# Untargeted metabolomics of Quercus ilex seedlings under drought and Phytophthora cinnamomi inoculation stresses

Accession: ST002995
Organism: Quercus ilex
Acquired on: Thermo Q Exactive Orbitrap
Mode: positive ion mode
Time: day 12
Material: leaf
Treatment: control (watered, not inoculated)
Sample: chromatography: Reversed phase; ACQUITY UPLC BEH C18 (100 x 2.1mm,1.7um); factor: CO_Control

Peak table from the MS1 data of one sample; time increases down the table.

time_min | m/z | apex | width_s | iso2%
6.20 | 195.101 | 4.2e6 | 3 | -
6.20 | 177.163 | 3.8e6 | 3 | -
6.20 | 135.080 | 3.6e6 | 3 | -
6.20 | 227.127 | 3.4e6 | 3 | -
6.20 | 397.219 | 3.4e6 | 3 | -
6.20 | 213.184 | 3.3e6 | 3 | -
6.20 | 579.202 | 2.3e6 | 3 | 31
6.20 | 195.174 | 1.9e6 | 3 | -
6.20 | 283.048 | 1.5e6 | 3 | -
6.20 | 199.096 | 1.5e6 | 3 | -
6.20 | 473.198 | 1.5e6 | 5 | 40
6.20 | 325.127 | 1.3e6 | 3 | -
6.21 | 291.098 | 3.1e6 | 3 | -
6.22 | 211.093 | 3.6e6 | 3 | -
6.22 | 503.209 | 2.9e6 | 3 | -
6.22 | 220.130 | 1.9e6 | 3 | -
6.22 | 411.198 | 1.8e6 | 5 | -
6.22 | 198.148 | 1.5e6 | 2 | -
6.22 | 217.143 | 1.6e6 | 3 | -
6.22 | 699.282 | 1.5e6 | 3 | -
6.23 | 463.325 | 5.7e6 | 3 | -
6.23 | 441.343 | 3.5e6 | 3 | -
6.23 | 165.091 | 2.1e6 | 4 | -
6.23 | 399.271 | 1.4e6 | 5 | -
6.23 | 421.146 | 3.0e6 | 3 | -
6.23 | 227.164 | 2.5e6 | 3 | -
6.23 | 247.130 | 2.1e6 | 4 | -
6.23 | 461.198 | 1.7e6 | 3 | -
6.25 | 473.339 | 6.9e6 | 3 | -
6.25 | 505.203 | 1.8e6 | 2 | -
6.25 | 109.101 | 1.1e7 | 4 | -
6.25 | 193.158 | 1.1e7 | 3 | -
6.25 | 462.348 | 9.4e6 | 3 | -
6.25 | 207.138 | 8.0e6 | 3 | -
6.25 | 165.127 | 5.9e6 | 3 | -
6.25 | 396.801 | 5.0e6 | 3 | -
6.25 | 175.148 | 3.3e6 | 3 | -
6.25 | 418.279 | 3.0e6 | 2 | -
6.25 | 404.227 | 2.7e6 | 2 | -
6.25 | 767.418 | 2.0e6 | 2 | -
6.25 | 155.106 | 1.8e6 | 3 | -
6.25 | 407.792 | 1.5e6 | 3 | -
6.25 | 283.081 | 1.4e6 | 4 | -
6.25 | 249.146 | 1.3e6 | 3 | -
6.26 | 350.217 | 7.9e6 | 3 | -
6.26 | 378.236 | 5.4e6 | 2 | -
6.26 | 171.138 | 4.4e6 | 4 | -
6.26 | 517.225 | 4.3e6 | 3 | -
6.26 | 727.386 | 4.2e6 | 2 | 9
6.26 | 449.107 | 3.1e6 | 3 | -
6.26 | 356.254 | 2.9e6 | 3 | -
6.26 | 119.085 | 2.7e6 | 5 | -
6.26 | 378.248 | 2.3e6 | 2 | -
6.26 | 495.243 | 2.1e6 | 3 | -
6.26 | 137.096 | 2.1e6 | 3 | -
6.26 | 469.146 | 2.0e6 | 3 | -
6.26 | 464.191 | 1.4e6 | 3 | -
6.26 | 575.266 | 1.4e6 | 3 | -
6.26 | 189.127 | 1.3e6 | 5 | -
6.26 | 313.164 | 1.3e6 | 4 | -
6.26 | 333.190 | 7.0e6 | 3 | -
6.26 | 475.214 | 6.5e6 | 2 | -
6.26 | 223.133 | 2.3e6 | 3 | -
6.26 | 417.142 | 1.8e6 | 3 | -
6.27 | 769.266 | 2.0e6 | 3 | -
6.28 | 269.069 | 6.5e6 | 3 | -
6.28 | 77.941 | 3.5e6 | 1 | -
6.28 | 216.195 | 2.5e6 | 4 | -
6.28 | 371.148 | 2.3e6 | 9 | -
6.28 | 152.143 | 1.8e6 | 3 | -
6.28 | 75.498 | 1.7e6 | 2 | -
6.28 | 255.090 | 6.8e6 | 4 | -
6.28 | 329.159 | 5.5e6 | 4 | -
6.28 | 125.059 | 3.9e6 | 2 | -
6.28 | 453.232 | 3.5e6 | 3 | -
6.28 | 185.117 | 2.8e6 | 3 | -
6.29 | 139.111 | 1.2e7 | 3 | -
6.29 | 77.943 | 6.0e6 | 4 | -
6.29 | 77.941 | 5.5e6 | 4 | -
6.29 | 105.070 | 3.5e6 | 2 | -
6.29 | 81.070 | 2.1e6 | 3 | -
6.29 | 75.610 | 1.9e6 | 3 | -
6.29 | 78.054 | 1.9e6 | 4 | -
6.29 | 78.053 | 1.8e6 | 4 | -
6.29 | 93.070 | 7.4e6 | 3 | -
6.29 | 75.500 | 6.6e6 | 3 | -
6.29 | 75.499 | 5.7e6 | 3 | -
6.29 | 109.065 | 4.2e6 | 4 | -
6.29 | 698.484 | 2.5e6 | 2 | -
6.29 | 458.769 | 2.3e6 | 2 | -
6.29 | 199.132 | 2.2e6 | 3 | -
6.29 | 75.611 | 2.1e6 | 1 | -
6.29 | 95.085 | 1.9e6 | 5 | -
6.29 | 369.216 | 1.6e6 | 3 | -
6.29 | 79.054 | 1.6e6 | 3 | -
6.29 | 383.229 | 1.5e6 | 3 | -
6.29 | 287.116 | 1.5e6 | 3 | -
6.30 | 170.154 | 3.8e6 | 4 | -
6.30 | 331.254 | 2.3e6 | 2 | -
6.30 | 85.064 | 2.2e6 | 3 | -
6.30 | 696.537 | 7.0e6 | 3 | 11
6.30 | 368.219 | 4.2e6 | 3 | -
6.30 | 366.714 | 3.9e6 | 3 | -
6.30 | 125.059 | 3.1e6 | 2 | -
6.30 | 717.466 | 2.2e6 | 3 | -
6.30 | 114.091 | 2.0e6 | 3 | -
6.31 | 362.241 | 1.0e7 | 3 | -
6.31 | 211.130 | 3.3e6 | 3 | -
6.31 | 265.107 | 1.3e6 | 6 | -
6.31 | 382.728 | 2.8e6 | 3 | -
6.31 | 401.159 | 2.7e6 | 3 | -
6.31 | 419.170 | 1.7e6 | 3 | -
6.32 | 289.164 | 8.0e6 | 3 | -
6.32 | 724.568 | 3.2e6 | 4 | -
6.32 | 701.518 | 2.2e6 | 2 | -
6.32 | 271.154 | 1.7e6 | 3 | -
6.32 | 311.147 | 8.9e6 | 3 | -
6.32 | 253.143 | 3.1e6 | 3 | -
6.32 | 97.065 | 2.8e6 | 3 | -
6.32 | 239.164 | 1.3e6 | 3 | -
6.33 | 207.065 | 4.3e6 | 3 | -
6.33 | 491.117 | 3.1e6 | 3 | -
6.34 | 191.143 | 3.9e6 | 3 | -
6.34 | 521.199 | 2.5e6 | 3 | -
6.34 | 513.099 | 1.4e6 | 3 | -
6.35 | 669.272 | 4.0e6 | 3 | 8
6.35 | 415.195 | 2.0e6 | 7 | -
6.35 | 657.251 | 1.5e6 | 3 | -
6.35 | 397.185 | 1.4e6 | 7 | -
6.36 | 447.183 | 3.8e6 | 4 | -
6.36 | 225.148 | 2.4e6 | 7 | -
6.36 | 247.130 | 2.8e6 | 4 | -
6.36 | 202.143 | 1.9e6 | 3 | -
6.36 | 123.080 | 1.6e6 | 4 | -
6.36 | 219.101 | 1.4e6 | 4 | -
6.37 | 389.159 | 8.6e6 | 3 | 4
6.37 | 413.214 | 3.0e6 | 3 | -
6.37 | 471.219 | 2.8e6 | 4 | -
6.37 | 411.141 | 2.5e6 | 3 | -
6.37 | 731.503 | 1.8e6 | 3 | -
6.37 | 339.251 | 1.4e6 | 3 | -
6.37 | 431.167 | 1.4e6 | 3 | -
6.37 | 567.204 | 1.4e6 | 3 | -
6.37 | 595.235 | 7.1e6 | 3 | 5
6.37 | 590.280 | 1.7e6 | 3 | -
6.37 | 511.178 | 1.4e6 | 3 | -
6.37 | 625.246 | 1.3e6 | 4 | -
6.38 | 211.169 | 6.9e6 | 3 | -
6.38 | 489.230 | 3.8e6 | 4 | -
6.38 | 515.245 | 3.6e6 | 3 | -
6.38 | 609.229 | 3.2e6 | 3 | -
6.38 | 429.151 | 1.4e6 | 3 | -
6.38 | 251.161 | 5.6e6 | 4 | -
6.38 | 509.162 | 2.8e6 | 3 | -
6.38 | 349.149 | 2.6e6 | 3 | -
6.38 | 209.114 | 2.2e6 | 3 | -
6.38 | 183.138 | 1.3e6 | 3 | -
6.39 | 145.086 | 4.6e6 | 3 | -
6.39 | 169.122 | 3.4e6 | 3 | -
6.39 | 341.138 | 1.7e6 | 3 | -
6.39 | 267.156 | 1.5e6 | 3 | -
6.39 | 511.141 | 6.9e6 | 3 | 4
6.39 | 533.234 | 5.9e6 | 3 | 7
6.39 | 335.133 | 4.2e6 | 3 | -
6.39 | 506.186 | 3.3e6 | 3 | -
6.39 | 191.091 | 2.2e6 | 3 | -
6.39 | 559.235 | 1.4e6 | 3 | 47
6.39 | 528.279 | 1.3e6 | 3 | -
6.40 | 211.130 | 1.7e6 | 3 | -
6.40 | 523.178 | 1.7e6 | 3 | -
6.40 | 639.240 | 3.7e6 | 3 | 10
6.41 | 225.112 | 1.5e6 | 3 | -
6.41 | 123.044 | 1.5e6 | 3 | -
6.41 | 509.258 | 4.6e6 | 3 | -
6.41 | 433.205 | 2.7e6 | 7 | -
6.41 | 526.285 | 2.0e6 | 3 | -
6.41 | 274.106 | 1.7e6 | 3 | -
6.41 | 85.065 | 1.7e6 | 3 | -
6.41 | 563.245 | 1.6e6 | 3 | -
6.41 | 415.172 | 1.4e6 | 3 | -
6.42 | 351.225 | 3.0e6 | 3 | -
6.42 | 329.243 | 2.6e6 | 3 | -
6.44 | 427.193 | 7.6e6 | 4 | -
6.44 | 529.881 | 4.6e6 | 3 | -
6.44 | 518.890 | 4.5e6 | 3 | -
6.44 | 611.138 | 3.9e6 | 3 | 8
6.44 | 502.227 | 3.5e6 | 3 | -
6.44 | 237.184 | 1.6e6 | 4 | -
6.44 | 633.120 | 1.4e6 | 3 | -
6.45 | 227.164 | 4.6e6 | 4 | -
6.45 | 453.343 | 3.7e6 | 3 | -
6.45 | 406.243 | 2.4e6 | 3 | -
6.45 | 464.334 | 2.0e6 | 3 | -
6.45 | 371.206 | 1.8e6 | 3 | -
6.45 | 361.164 | 5.4e6 | 3 | -
6.45 | 491.188 | 5.0e6 | 4 | -
6.45 | 491.118 | 3.5e6 | 3 | -
6.45 | 513.099 | 2.1e6 | 3 | -
6.46 | 359.148 | 9.6e6 | 3 | -
6.46 | 609.230 | 9.5e6 | 3 | 8
6.46 | 149.096 | 4.7e6 | 4 | -
6.46 | 240.157 | 4.4e6 | 3 | -
6.46 | 172.133 | 3.0e6 | 3 | -
6.46 | 272.222 | 2.6e6 | 3 | -
6.46 | 537.193 | 5.0e6 | 3 | -
6.46 | 244.190 | 3.0e6 | 3 | -
6.46 | 521.162 | 2.9e6 | 3 | -
6.46 | 486.232 | 1.6e6 | 3 | -
6.46 | 186.148 | 1.4e6 | 3 | -
6.47 | 377.159 | 1.7e6 | 3 | -
6.47 | 439.229 | 1.5e6 | 4 | -
6.47 | 355.153 | 4.9e6 | 3 | -
6.47 | 371.167 | 3.5e6 | 4 | 33
6.47 | 557.199 | 2.1e6 | 3 | -
6.47 | 399.141 | 2.1e6 | 3 | -
6.47 | 533.237 | 1.9e6 | 3 | -
6.47 | 457.204 | 1.6e6 | 3 | -
6.48 | 183.101 | 3.8e6 | 3 | -
6.48 | 137.096 | 2.5e6 | 3 | -
6.48 | 197.117 | 1.9e6 | 3 | -
6.48 | 331.174 | 1.6e6 | 3 | -
6.48 | 575.266 | 1.4e6 | 4 | -
6.48 | 218.138 | 1.3e6 | 3 | -
6.48 | 109.101 | 5.5e6 | 4 | -
6.48 | 155.106 | 4.5e6 | 3 | -
6.48 | 567.240 | 3.9e6 | 3 | -
6.48 | 137.132 | 3.2e6 | 4 | -
6.48 | 521.198 | 2.9e6 | 3 | -
6.48 | 511.157 | 2.4e6 | 3 | -
6.49 | 153.127 | 1.0e7 | 3 | -
6.49 | 399.271 | 3.7e6 | 5 | -
6.49 | 267.120 | 2.9e6 | 3 | -
6.49 | 155.143 | 2.1e6 | 5 | -
6.49 | 287.125 | 1.6e6 | 3 | -
6.49 | 227.127 | 1.7e6 | 4 | -
6.50 | 191.143 | 5.2e6 | 4 | -
6.50 | 535.214 | 1.3e6 | 4 | -
6.51 | 399.198 | 2.1e6 | 3 | -
6.51 | 195.135 | 1.3e6 | 4 | -
6.52 | 487.214 | 3.1e6 | 5 | -
6.52 | 597.230 | 2.2e6 | 3 | -
6.52 | 203.179 | 6.5e6 | 3 | -
6.52 | 239.200 | 3.2e6 | 3 | -
6.52 | 221.190 | 2.6e6 | 3 | -
6.52 | 571.235 | 1.8e6 | 3 | -
6.52 | 550.321 | 1.7e6 | 3 | -
6.52 | 423.234 | 1.4e6 | 3 | -
6.53 | 519.219 | 5.3e6 | 3 | 5
6.53 | 555.277 | 4.9e6 | 3 | 6
6.53 | 133.034 | 7.8e6 | 89 | -
6.53 | 196.003 | 5.2e6 | 146 | -
6.53 | 131.049 | 2.2e6 | 9 | -
6.53 | 172.978 | 1.9e6 | 18 | -
6.53 | 393.188 | 1.3e6 | 3 | -
6.54 | 509.198 | 1.7e6 | 3 | -
6.54 | 441.209 | 1.6e6 | 5 | -
6.54 | 541.225 | 1.3e6 | 6 | -
6.55 | 490.228 | 7.5e6 | 2 | -
6.55 | 489.230 | 6.4e6 | 2 | -
6.55 | 455.189 | 3.9e6 | 3 | -
6.55 | 401.287 | 3.7e6 | 6 | -
6.55 | 609.230 | 2.7e6 | 2 | -
6.55 | 335.133 | 2.2e6 | 3 | -
6.55 | 145.086 | 2.1e6 | 3 | -
6.55 | 295.188 | 1.6e6 | 2 | -
6.55 | 559.235 | 1.5e6 | 3 | -
6.55 | 565.227 | 1.4e6 | 3 | -
6.55 | 355.172 | 8.0e6 | 3 | -
6.55 | 531.219 | 4.1e6 | 2 | -
6.55 | 526.264 | 1.7e6 | 3 | -
6.55 | 349.149 | 1.5e6 | 3 | -
6.55 | 256.077 | 1.4e6 | 2 | -
6.56 | 576.409 | 2.6e6 | 2 | -
6.56 | 350.217 | 1.3e6 | 3 | -
6.56 | 495.162 | 7.6e6 | 2 | -
6.56 | 179.070 | 4.8e6 | 6 | -
6.56 | 490.206 | 4.2e6 | 3 | -
6.56 | 333.190 | 2.8e6 | 3 | -
6.56 | 533.237 | 2.3e6 | 3 | -
6.56 | 165.054 | 2.2e6 | 4 | -
6.56 | 256.067 | 1.4e6 | 2 | -
6.57 | 109.101 | 9.9e6 | 2 | -
6.57 | 127.111 | 8.0e6 | 3 | -
6.57 | 309.096 | 7.0e6 | 5 | -
6.57 | 151.111 | 3.6e6 | 3 | -
6.57 | 473.180 | 2.3e6 | 3 | -
6.57 | 271.085 | 1.8e6 | 3 | -
6.57 | 123.117 | 1.1e7 | 3 | -
6.57 | 201.148 | 5.3e6 | 3 | -
6.58 | 109.065 | 2.1e6 | 4 | -
6.58 | 177.054 | 1.4e6 | 4 | -
6.58 | 838.655 | 1.4e6 | 4 | -
6.58 | 467.248 | 1.3e6 | 5 | -
6.58 | 165.127 | 2.0e6 | 3 | -
6.58 | 427.757 | 1.8e6 | 3 | -
6.59 | 424.761 | 5.4e6 | 3 | -
6.59 | 423.256 | 4.6e6 | 3 | -
6.59 | 809.621 | 4.4e6 | 3 | 12
6.59 | 90.506 | 3.7e6 | 4 | -
6.59 | 90.508 | 3.4e6 | 4 | -
6.59 | 88.063 | 3.0e6 | 3 | -
6.59 | 88.065 | 2.9e6 | 3 | -
6.59 | 99.199 | 2.7e6 | 3 | -
6.59 | 419.329 | 2.6e6 | 3 | -
6.59 | 397.325 | 1.7e6 | 3 | -
6.59 | 90.619 | 1.5e6 | 4 | -
6.59 | 90.617 | 1.5e6 | 4 | -
6.59 | 575.431 | 1.4e6 | 3 | -
6.59 | 830.550 | 1.4e6 | 3 | -
6.59 | 88.177 | 1.4e6 | 3 | -
6.59 | 387.797 | 1.3e6 | 2 | -
6.59 | 193.120 | 1.1e7 | 4 | -
6.59 | 439.269 | 3.2e6 | 3 | -
6.59 | 837.652 | 2.5e6 | 4 | -
6.59 | 811.568 | 1.6e6 | 3 | -
6.60 | 179.143 | 5.1e6 | 5 | -
6.61 | 341.123 | 1.5e6 | 5 | -
6.61 | 523.274 | 4.0e6 | 3 | -
6.61 | 520.217 | 2.0e6 | 3 | -
6.61 | 244.190 | 1.3e6 | 5 | -
6.62 | 545.256 | 4.5e6 | 3 | -
6.62 | 525.172 | 4.0e6 | 3 | -
6.62 | 509.885 | 1.7e6 | 3 | -
6.64 | 389.159 | 3.4e6 | 3 | -
6.64 | 491.319 | 2.0e6 | 2 | -
6.64 | 417.153 | 1.7e6 | 3 | -
6.64 | 98.984 | 1.1e7 | 175 | -
6.64 | 359.148 | 5.1e6 | 3 | -
6.64 | 361.164 | 2.6e6 | 3 | -
6.64 | 131.049 | 2.6e6 | 4 | -
6.64 | 129.054 | 2.2e6 | 9 | -
6.64 | 395.793 | 2.2e6 | 3 | -
6.64 | 637.224 | 1.4e6 | 3 | -
6.65 | 609.230 | 4.3e6 | 3 | -
6.65 | 529.167 | 3.1e6 | 3 | -
6.65 | 193.086 | 2.9e6 | 5 | -
6.65 | 293.101 | 2.2e6 | 3 | -
6.65 | 561.230 | 2.0e6 | 3 | -
6.65 | 455.188 | 1.9e6 | 6 | -
6.65 | 501.230 | 1.9e6 | 3 | -
6.65 | 195.135 | 1.8e6 | 3 | -
6.65 | 249.146 | 7.9e6 | 6 | -
6.65 | 211.096 | 2.5e6 | 3 | -
6.65 | 517.204 | 1.5e6 | 3 | -
6.65 | 272.221 | 1.4e6 | 3 | -
6.66 | 167.070 | 3.4e6 | 3 | -
6.66 | 137.132 | 2.9e6 | 3 | -
6.66 | 535.251 | 1.4e6 | 3 | -
6.66 | 445.182 | 1.3e6 | 3 | -
6.66 | 611.245 | 8.2e6 | 3 | 7
6.66 | 487.214 | 1.6e6 | 5 | -
6.66 | 525.193 | 1.4e6 | 4 | -
6.67 | 399.271 | 4.3e6 | 3 | -
6.67 | 238.141 | 1.6e6 | 3 | -
6.67 | 251.161 | 4.1e6 | 4 | -
6.68 | 835.313 | 2.5e6 | 3 | 14
6.68 | 387.143 | 1.3e6 | 3 | -
6.69 | 211.169 | 6.9e6 | 4 | -
6.69 | 607.214 | 3.5e6 | 3 | -
6.69 | 117.091 | 1.8e6 | 29 | -
6.70 | 254.211 | 6.2e6 | 3 | -
6.70 | 478.227 | 4.1e6 | 3 | -
6.70 | 175.148 | 3.8e6 | 3 | -
6.70 | 193.158 | 2.3e6 | 3 | -
6.70 | 325.130 | 2.1e6 | 4 | -
6.70 | 340.096 | 1.8e6 | 3 | -
6.70 | 277.128 | 1.5e6 | 3 | -
6.70 | 417.299 | 1.0e7 | 2 | 5
6.70 | 293.106 | 8.5e6 | 3 | 6
6.70 | 163.148 | 8.1e6 | 3 | -
6.70 | 173.132 | 8.0e6 | 3 | -
6.70 | 107.085 | 7.4e6 | 3 | -
6.70 | 233.151 | 7.0e6 | 3 | -
6.70 | 439.281 | 6.2e6 | 3 | -
6.70 | 545.256 | 4.4e6 | 3 | -
6.70 | 397.183 | 3.3e6 | 4 | -
6.70 | 391.136 | 3.3e6 | 3 | -
6.70 | 105.070 | 3.0e6 | 3 | -
6.70 | 523.178 | 2.9e6 | 3 | -
6.70 | 122.072 | 2.7e6 | 3 | -
6.70 | 497.177 | 2.5e6 | 3 | -
6.70 | 228.127 | 2.3e6 | 2 | -
6.70 | 117.070 | 1.9e6 | 3 | -
6.70 | 247.109 | 1.7e6 | 3 | -
6.70 | 475.195 | 1.6e6 | 3 | -
6.70 | 373.164 | 1.5e6 | 3 | -
6.70 | 308.070 | 1.3e6 | 3 | -
6.70 | 549.230 | 1.3e6 | 4 | -
6.71 | 121.101 | 1.2e7 | 3 | -
6.71 | 138.099 | 9.4e6 | 3 | -
6.71 | 355.153 | 8.0e6 | 3 | -
6.71 | 557.198 | 4.7e6 | 3 | -
6.71 | 107.049 | 1.3e6 | 3 | -
6.71 | 147.116 | 4.1e6 | 5 | -
6.72 | 147.044 | 5.5e6 | 8 | -
6.72 | 473.235 | 3.0e6 | 4 | -
6.72 | 309.096 | 2.6e6 | 6 | -
6.72 | 247.130 | 1.2e7 | 3 | -
6.72 | 165.127 | 3.2e6 | 3 | -
6.72 | 543.219 | 2.5e6 | 3 | -
